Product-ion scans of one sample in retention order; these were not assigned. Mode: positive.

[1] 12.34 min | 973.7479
Product m/z = 226.952, 287.094, 289.102, 333.099, 351.108, 352.112, 362.930, 430.913, 634.872, 689.429, 702.876, 770.849, 771.833, 838.842, 861.557, 905.615, 913.680, 914.682, 969.712, 970.168, 970.714, 971.685
Intensity = 100, 30, 27, 25, 64, 25, 96, 40, 39, 32, 28, 24, 24, 33, 35, 32, 62, 49, 29, 26, 60, 87

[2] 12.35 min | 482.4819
Product m/z = 103.040, 132.068, 226.954, 228.257, 242.285, 256.259, 257.263, 282.318, 283.318, 324.338, 325.329, 354.369, 369.211, 370.325, 371.341, 413.269, 437.397, 457.056, 466.525, 479.550, 480.549, 480.714
Intensity = 8, 7, 7, 7, 7, 11, 7, 8, 10, 7, 8, 8, 8, 16, 7, 8, 7, 10, 8, 8, 100, 7

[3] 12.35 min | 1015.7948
Product m/z = 190.099, 225.129, 226.950, 235.210, 265.969, 378.179, 416.179, 430.924, 448.208, 591.301, 635.855, 759.573, 760.607, 770.867, 782.793, 846.564, 903.609, 904.609, 905.626, 944.736, 1012.723, 1012.772
Intensity = 40, 34, 62, 38, 38, 32, 32, 34, 32, 34, 36, 100, 34, 41, 35, 35, 44, 51, 34, 38, 35, 35

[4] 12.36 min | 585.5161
Product m/z = 107.964, 158.961, 226.947, 248.939, 270.305, 317.914, 362.731, 362.916, 418.264, 435.493, 453.887, 474.317, 490.525, 519.441, 521.148, 537.536, 537.605, 543.533, 580.083, 582.591, 582.904, 583.391
Intensity = 61, 61, 88, 66, 59, 53, 67, 53, 57, 61, 53, 84, 53, 53, 57, 59, 53, 54, 67, 57, 100, 54

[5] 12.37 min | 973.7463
Product m/z = 158.964, 226.950, 294.938, 305.099, 333.096, 351.109, 362.931, 430.908, 445.253, 494.571, 634.870, 702.869, 770.839, 801.537, 838.833, 858.628, 889.693, 911.680, 913.670, 914.670, 970.706, 971.693
Intensity = 56, 69, 42, 49, 45, 65, 64, 81, 34, 40, 29, 54, 51, 44, 49, 31, 32, 30, 67, 32, 100, 63

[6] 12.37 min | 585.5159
Product m/z = 158.954, 218.924, 226.946, 263.857, 277.942, 301.228, 305.172, 347.277, 348.673, 358.331, 362.916, 378.886, 379.910, 447.922, 449.127, 476.119, 537.649, 546.490, 553.857, 560.377, 582.410, 583.398
Intensity = 47, 52, 77, 49, 52, 49, 49, 77, 51, 57, 100, 68, 95, 62, 47, 54, 56, 52, 63, 56, 67, 53

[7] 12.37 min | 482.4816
Product m/z = 85.028, 103.035, 118.045, 226.950, 228.242, 240.232, 242.288, 254.873, 268.298, 270.310, 280.303, 283.316, 296.330, 324.315, 352.324, 370.328, 371.327, 439.158, 447.042, 450.048, 479.264, 480.543
Intensity = 11, 12, 11, 8, 9, 10, 10, 9, 8, 9, 9, 11, 14, 8, 10, 26, 22, 11, 8, 8, 9, 100

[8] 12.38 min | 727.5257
Product m/z = 273.909, 289.165, 393.103, 422.887, 497.309, 526.973, 590.843, 592.780, 614.357, 620.449, 678.065, 683.434, 685.434, 685.814, 686.438, 686.987, 687.439, 688.441, 690.482, 692.968, 703.435, 725.506
Intensity = 3, 3, 4, 4, 6, 3, 3, 3, 3, 3, 4, 5, 100, 6, 56, 5, 29, 6, 4, 3, 4, 23

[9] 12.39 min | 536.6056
Product m/z = 200.198, 225.065, 230.931, 256.255, 263.121, 263.159, 264.261, 271.319, 284.299, 284.327, 285.296, 313.147, 396.928, 469.355, 469.795, 489.805, 492.535, 494.538, 518.489, 533.301, 533.819, 534.558
Intensity = 35, 35, 48, 33, 34, 40, 34, 38, 100, 34, 34, 34, 37, 33, 33, 33, 40, 34, 58, 52, 69, 37

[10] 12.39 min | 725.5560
Product m/z = 158.967, 226.938, 235.142, 239.243, 309.131, 309.337, 313.270, 320.860, 469.282, 470.304, 497.288, 497.317, 498.312, 563.179, 587.495, 641.379, 684.532, 685.432, 686.232, 686.432, 687.440, 695.479
Intensity = 3, 3, 3, 3, 3, 3, 4, 5, 6, 3, 3, 9, 3, 3, 3, 3, 3, 100, 3, 48, 17, 3

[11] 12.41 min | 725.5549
Product m/z = 145.048, 165.136, 214.156, 226.952, 285.243, 307.161, 338.254, 441.276, 467.548, 469.275, 497.309, 498.307, 587.500, 592.447, 592.810, 604.502, 685.433, 686.436, 687.444, 688.422, 705.814, 723.487
Intensity = 3, 3, 2, 11, 2, 2, 3, 3, 2, 5, 5, 3, 3, 2, 3, 3, 100, 28, 8, 3, 3, 4

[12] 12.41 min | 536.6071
Product m/z = 111.115, 124.111, 151.109, 202.962, 226.953, 242.248, 256.265, 267.797, 270.307, 271.313, 282.277, 282.323, 284.292, 318.791, 319.794, 466.240, 492.551, 503.310, 505.308, 521.760, 533.454, 534.491
Intensity = 57, 59, 61, 45, 45, 43, 59, 39, 50, 55, 63, 58, 94, 40, 44, 48, 100, 55, 39, 46, 46, 46

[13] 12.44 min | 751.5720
Product m/z = 226.949, 253.073, 271.075, 294.942, 362.929, 383.212, 494.560, 495.280, 495.565, 497.300, 685.440, 694.348, 709.378, 710.383, 711.378, 712.383, 713.382, 744.614, 747.564, 748.566, 749.487, 749.556
Intensity = 24, 9, 10, 9, 7, 8, 10, 11, 10, 14, 8, 9, 100, 43, 59, 24, 8, 8, 9, 10, 10, 9

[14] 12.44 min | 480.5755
Product m/z = 103.036, 239.931, 256.303, 269.308, 276.938, 283.321, 284.290, 286.303, 370.332, 371.352, 432.193, 449.189, 462.493, 464.446, 477.309, 477.394, 477.425, 478.295, 478.499, 478.545
Intensity = 31, 28, 27, 28, 29, 25, 51, 33, 100, 29, 27, 38, 29, 26, 22, 31, 36, 26, 29, 25

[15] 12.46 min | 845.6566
Product m/z = 146.120, 200.962, 226.951, 227.961, 233.083, 242.921, 261.075, 279.083, 280.091, 297.096, 403.287, 428.926, 430.916, 439.151, 541.910, 673.468, 734.481, 759.300, 785.592, 801.029, 815.593, 843.589
Intensity = 32, 42, 100, 34, 45, 73, 40, 62, 47, 92, 35, 39, 49, 33, 33, 39, 87, 36, 44, 35, 39, 40

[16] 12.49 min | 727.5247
Product m/z = 127.039, 159.968, 226.950, 252.874, 269.197, 289.911, 320.870, 357.176, 365.191, 428.209, 459.207, 496.587, 552.955, 591.354, 631.726, 661.472, 685.353, 685.434, 686.435, 687.443, 705.491, 725.512
Intensity = 4, 5, 9, 5, 5, 5, 5, 4, 4, 4, 5, 4, 5, 5, 4, 5, 5, 100, 39, 12, 4, 16

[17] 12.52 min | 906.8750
Product m/z = 226.962, 294.960, 340.126, 362.946, 430.936, 436.813, 495.311, 498.920, 566.926, 591.290, 631.279, 632.326, 634.909, 702.906, 838.885, 840.555, 843.635, 846.650, 903.615, 903.659, 904.616, 904.673
Intensity = 100, 17, 10, 21, 25, 10, 9, 13, 20, 11, 10, 10, 20, 19, 12, 11, 12, 9, 13, 20, 11, 19

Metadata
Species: Cyanobacteria
Acquired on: maXis
Preparation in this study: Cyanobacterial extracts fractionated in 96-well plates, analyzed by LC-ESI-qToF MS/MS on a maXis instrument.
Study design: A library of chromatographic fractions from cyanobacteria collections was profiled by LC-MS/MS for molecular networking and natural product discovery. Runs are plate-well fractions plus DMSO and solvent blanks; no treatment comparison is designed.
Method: LC-ESI-qToF MS/MS, maXis
Data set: Cyanobacteria
